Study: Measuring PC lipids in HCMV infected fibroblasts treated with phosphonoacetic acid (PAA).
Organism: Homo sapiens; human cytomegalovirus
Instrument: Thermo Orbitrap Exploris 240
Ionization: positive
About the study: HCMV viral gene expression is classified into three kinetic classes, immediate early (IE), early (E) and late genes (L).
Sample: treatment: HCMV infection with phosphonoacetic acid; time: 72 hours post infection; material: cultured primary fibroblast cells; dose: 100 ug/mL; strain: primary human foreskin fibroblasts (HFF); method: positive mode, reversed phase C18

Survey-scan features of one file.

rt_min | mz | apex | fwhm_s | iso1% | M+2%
11.47 | 782.7229 | 1.3e5 | 9 | 62 | -
11.47 | 866.8120 | 1.1e5 | 9 | - | -
11.47 | 872.6507 | 9.6e4 | 20 | - | -
11.47 | 422.3262 | 9.3e4 | 14 | - | -
11.50 | 1213.8368 | 1.4e5 | 5 | - | -
11.50 | 559.4936 | 1.1e5 | 27 | - | -
11.52 | 688.6027 | 4.1e5 | 6 | 52 | -
11.52 | 730.6498 | 2.1e5 | 6 | 52 | -
11.52 | 772.6966 | 1.3e5 | 4 | - | -
11.52 | 744.6654 | 1.1e5 | 4 | - | -
11.52 | 468.3885 | 7.6e4 | 10 | - | -
11.52 | 614.4830 | 7.0e4 | 10 | - | -
11.54 | 870.7541 | 3.4e5 | 7 | 51 | -
11.54 | 283.2631 | 1.2e5 | 45 | - | -
11.54 | 912.8017 | 1.1e5 | 14 | - | -
11.54 | 921.7728 | 9.1e4 | 11 | - | -
11.54 | 324.2467 | 8.1e4 | 38 | - | -
11.54 | 467.3826 | 7.5e4 | 66 | - | -
11.55 | 1498.4092 | 7.1e5 | 4 | 134 | -
11.55 | 902.8171 | 2.4e5 | 12 | 72 | -
11.55 | 1525.4202 | 1.3e5 | 4 | 135 | -
11.55 | 908.2589 | 7.9e4 | 8 | - | -
11.55 | 497.3816 | 6.3e4 | 7 | - | -
11.57 | 888.8015 | 4.1e5 | 12 | 69 | -
11.57 | 808.7387 | 3.9e5 | 6 | 43 | -
11.57 | 892.8301 | 2.1e5 | 9 | 66 | -
11.57 | 738.5494 | 1.0e5 | 36 | - | -
11.57 | 955.8519 | 7.4e4 | 10 | - | -
11.57 | 439.4621 | 7.3e4 | 7 | - | -
11.58 | 930.8481 | 4.4e5 | 10 | 65 | 27
11.58 | 851.7098 | 1.7e5 | 6 | 55 | -
11.58 | 920.7704 | 1.5e5 | 7 | - | -
11.58 | 660.6144 | 9.1e4 | 19 | - | -
11.58 | 851.7891 | 8.0e4 | 7 | - | -
11.58 | 821.1901 | 8.0e4 | 9 | - | -
11.58 | 907.2599 | 7.0e4 | 12 | - | -
11.58 | 491.3925 | 6.7e4 | 17 | - | -
11.60 | 643.5425 | 3.3e5 | 7 | 49 | -
11.60 | 722.6809 | 2.6e5 | 7 | 63 | -
11.60 | 916.8320 | 2.4e5 | 12 | 76 | -
11.60 | 694.6498 | 2.0e5 | 6 | 48 | -
11.60 | 708.6654 | 1.9e5 | 5 | - | -
11.60 | 659.5161 | 7.3e4 | 6 | - | -
11.60 | 612.1819 | 6.6e4 | 5 | - | -
11.62 | 680.6338 | 3.0e5 | 5 | 65 | -
11.62 | 638.5866 | 1.6e5 | 5 | 49 | -
11.62 | 699.2551 | 7.7e4 | 19 | - | -
11.62 | 262.1518 | 6.6e4 | 12 | - | -
11.63 | 896.8272 | 1.7e5 | 4 | - | -
11.65 | 566.8882 | 1.9e5 | 73 | - | -
11.65 | 906.2594 | 1.1e5 | 19 | - | -
11.66 | 834.7543 | 4.4e5 | 8 | 73 | 31
11.66 | 591.4366 | 6.8e4 | 14 | - | -
11.66 | 839.7090 | 6.6e4 | 5 | - | -
11.68 | 664.6030 | 3.0e5 | 10 | 59 | -
11.68 | 919.8516 | 2.1e5 | 6 | - | -
11.68 | 938.8171 | 1.2e5 | 10 | - | -
11.68 | 669.5576 | 1.0e5 | 9 | - | -
11.68 | 498.2435 | 7.2e4 | 7 | - | -
11.68 | 682.4864 | 7.0e4 | 14 | - | -
11.70 | 880.8320 | 9.1e5 | 6 | 71 | 20
11.70 | 838.7859 | 8.2e5 | 6 | 56 | 14
11.70 | 866.8130 | 5.8e5 | 12 | 69 | -
11.70 | 852.8010 | 4.8e5 | 6 | 53 | 22
11.70 | 706.6496 | 2.2e5 | 8 | 60 | -
11.70 | 957.8675 | 2.1e5 | 10 | - | -
11.70 | 734.6806 | 1.2e5 | 10 | - | -
11.70 | 312.3261 | 9.7e4 | 16 | - | -
11.70 | 610.6243 | 7.2e4 | 7 | - | -
11.70 | 614.5345 | 6.2e4 | 12 | - | -
11.71 | 619.5422 | 8.1e5 | 5 | 43 | -
11.71 | 872.7698 | 6.4e5 | 18 | 67 | -
11.71 | 801.6941 | 3.1e5 | 5 | 50 | -
11.71 | 1216.0943 | 3.0e5 | 4 | 102 | -
11.71 | 698.6805 | 2.3e5 | 4 | - | -
11.71 | 877.7253 | 1.2e5 | 7 | 86 | -
11.71 | 687.2017 | 8.9e4 | 37 | - | -
11.71 | 614.4835 | 8.5e4 | 11 | - | -
11.71 | 217.1071 | 7.1e4 | 11 | - | -
11.71 | 574.4465 | 7.1e4 | 9 | - | -
11.71 | 437.3457 | 6.7e4 | 11 | - | -
11.73 | 735.5476 | 3.7e5 | 5 | - | -
11.73 | 656.6339 | 2.8e5 | 5 | - | -
11.73 | 915.8206 | 1.7e5 | 19 | - | -
11.73 | 720.6649 | 1.5e5 | 9 | - | -
11.73 | 1109.8522 | 1.1e5 | 5 | 72 | -
11.73 | 240.2322 | 9.2e4 | 38 | - | -
11.74 | 741.6290 | 4.7e5 | 5 | 42 | -
11.74 | 624.6404 | 4.3e5 | 15 | - | -
11.74 | 640.2975 | 1.3e5 | 47 | - | -
11.74 | 562.4467 | 1.3e5 | 13 | - | -
11.74 | 510.0521 | 1.1e5 | 53 | - | -
11.76 | 318.2445 | 7.3e4 | 12 | - | -
11.78 | 860.7705 | 2.8e5 | 10 | 74 | -
11.79 | 827.7095 | 8.2e5 | 6 | 53 | 24
11.79 | 843.6836 | 3.8e5 | 6 | 65 | -
11.79 | 592.4569 | 1.2e5 | 10 | - | -
11.79 | 550.4103 | 8.6e4 | 14 | - | -
11.81 | 710.6806 | 7.4e5 | 5 | 62 | 22
11.81 | 1573.4295 | 7.3e5 | 5 | 136 | 108
11.81 | 1572.4273 | 4.6e5 | 6 | - | -
11.81 | 661.5319 | 4.6e5 | 5 | 47 | -
11.81 | 896.7692 | 3.6e5 | 5 | 58 | -
11.81 | 1601.4406 | 1.6e5 | 5 | 116 | -
11.81 | 991.9203 | 1.6e5 | 4 | - | -
11.81 | 352.8976 | 1.4e5 | 35 | - | -
11.81 | 225.2092 | 1.3e5 | 9 | - | -
11.81 | 761.5889 | 1.3e5 | 13 | - | -
11.81 | 624.2359 | 1.3e5 | 20 | - | -
11.81 | 422.3267 | 1.1e5 | 10 | - | -
11.81 | 492.8836 | 9.9e4 | 8 | - | -
11.81 | 791.5622 | 9.7e4 | 13 | - | -
11.81 | 221.1172 | 8.4e4 | 13 | - | -
11.81 | 419.3156 | 7.8e4 | 15 | - | -
11.81 | 531.4620 | 6.9e4 | 11 | - | -
11.82 | 1268.1267 | 8.9e5 | 5 | 86 | 34
11.82 | 1035.8342 | 4.0e5 | 5 | 64 | -
11.82 | 386.3782 | 1.8e5 | 5 | - | -
11.82 | 653.6745 | 1.5e5 | 31 | - | -
11.82 | 680.7030 | 1.3e5 | 26 | - | -
11.82 | 654.3136 | 1.1e5 | 26 | - | -
11.82 | 966.8486 | 9.1e4 | 7 | - | -
11.82 | 589.1898 | 8.3e4 | 6 | - | -
11.82 | 533.4392 | 8.1e4 | 29 | - | -
11.84 | 695.5736 | 7.8e5 | 5 | 59 | -
11.84 | 746.6808 | 7.0e5 | 5 | 73 | -
11.84 | 760.6961 | 5.5e5 | 6 | 65 | -
11.84 | 576.4174 | 2.6e5 | 35 | 31 | -
11.84 | 711.5476 | 1.9e5 | 5 | - | -
11.84 | 562.4018 | 1.6e5 | 11 | - | -
11.84 | 425.4465 | 1.6e5 | 26 | - | -
11.84 | 444.4046 | 9.6e4 | 25 | - | -
11.84 | 306.2902 | 8.5e4 | 9 | - | -
11.86 | 928.8324 | 1.6e5 | 19 | - | -
11.86 | 946.8409 | 1.2e5 | 7 | - | -
11.86 | 277.1797 | 1.0e5 | 6 | - | -
11.87 | 853.7254 | 9.4e5 | 9 | 67 | 24
11.87 | 922.7859 | 5.3e5 | 7 | 70 | -
11.87 | 869.6994 | 4.7e5 | 8 | 44 | 17
11.87 | 914.8170 | 2.6e5 | 18 | - | -
11.87 | 929.8354 | 1.6e5 | 5 | - | -
11.87 | 570.4572 | 1.2e5 | 34 | - | -
11.87 | 230.2114 | 9.2e4 | 14 | - | -
11.87 | 590.4779 | 8.5e4 | 53 | - | -
11.89 | 964.8324 | 1.9e5 | 7 | - | -
11.89 | 611.1847 | 1.2e5 | 31 | - | -
11.89 | 943.8516 | 1.2e5 | 17 | - | -
11.89 | 559.4939 | 9.5e4 | 11 | - | -
11.89 | 1244.0009 | 9.5e4 | 4 | - | -
11.89 | 838.8375 | 8.9e4 | 20 | - | -
11.89 | 927.7416 | 8.6e4 | 5 | - | -
11.90 | 1006.8797 | 2.3e5 | 9 | 97 | -
11.90 | 978.8484 | 1.2e5 | 8 | - | -
11.90 | 886.7856 | 1.2e5 | 19 | - | -
11.90 | 207.1855 | 9.5e4 | 12 | - | -
11.90 | 610.6240 | 9.2e4 | 14 | - | -
11.92 | 697.5894 | 8.3e5 | 5 | 47 | -
11.92 | 776.7278 | 8.2e5 | 5 | 57 | -
11.92 | 721.5894 | 6.8e5 | 5 | 41 | -
11.92 | 748.6966 | 5.6e5 | 5 | 52 | -
11.92 | 772.6969 | 5.4e5 | 6 | 61 | -
11.92 | 786.7118 | 5.1e5 | 4 | 64 | -
11.92 | 762.7125 | 4.8e5 | 5 | 66 | -
11.92 | 810.7541 | 4.2e5 | 5 | 57 | -
11.92 | 713.5626 | 1.7e5 | 6 | - | -
11.92 | 578.4411 | 1.1e5 | 53 | - | -
11.94 | 430.9135 | 5.9e5 | 451 | - | -
11.94 | 431.2375 | 1.3e5 | 13 | - | -
11.94 | 675.6082 | 9.8e4 | 4 | - | -
11.94 | 624.8473 | 9.6e4 | 16 | - | -
11.94 | 423.3256 | 9.2e4 | 19 | - | -
11.94 | 612.1817 | 6.2e4 | 8 | - | -
11.95 | 948.7766 | 6.5e5 | 5 | 81 | -
11.95 | 687.5474 | 6.0e5 | 7 | 39 | -
11.95 | 1061.8507 | 4.0e5 | 6 | 62 | -
11.95 | 1018.8562 | 2.9e5 | 3 | - | -
11.95 | 1321.1609 | 2.7e5 | 4 | - | -
11.95 | 991.8279 | 2.6e5 | 4 | - | -
11.95 | 903.7416 | 2.4e5 | 5 | 47 | -
11.95 | 678.6184 | 2.0e5 | 5 | - | -
11.95 | 213.2042 | 7.3e4 | 13 | - | -
11.97 | 982.8788 | 6.4e5 | 6 | 66 | -
11.97 | 940.8323 | 4.8e5 | 7 | 50 | -
11.97 | 968.8630 | 4.5e5 | 7 | 44 | -
11.97 | 1315.2015 | 3.9e5 | 5 | 66 | -
11.97 | 1032.8737 | 3.4e5 | 5 | 61 | -
11.97 | 954.8485 | 2.7e5 | 7 | 83 | -
11.97 | 649.5919 | 1.8e5 | 5 | - | -
11.97 | 887.7898 | 1.4e5 | 11 | - | -
11.97 | 1324.3689 | 1.3e5 | 4 | - | -
11.97 | 367.3361 | 9.7e4 | 12 | - | -
11.97 | 699.2558 | 9.5e4 | 11 | - | -
11.97 | 695.7213 | 9.1e4 | 9 | - | -
11.98 | 879.7408 | 5.8e5 | 8 | 76 | 28
11.98 | 920.8593 | 5.4e5 | 13 | 63 | -
11.98 | 895.7149 | 2.8e5 | 9 | 60 | -
11.98 | 841.7256 | 1.8e5 | 6 | - | -
11.98 | 546.4150 | 1.6e5 | 45 | - | -
11.98 | 633.5581 | 1.5e5 | 8 | - | -
11.98 | 488.8722 | 1.2e5 | 21 | - | -
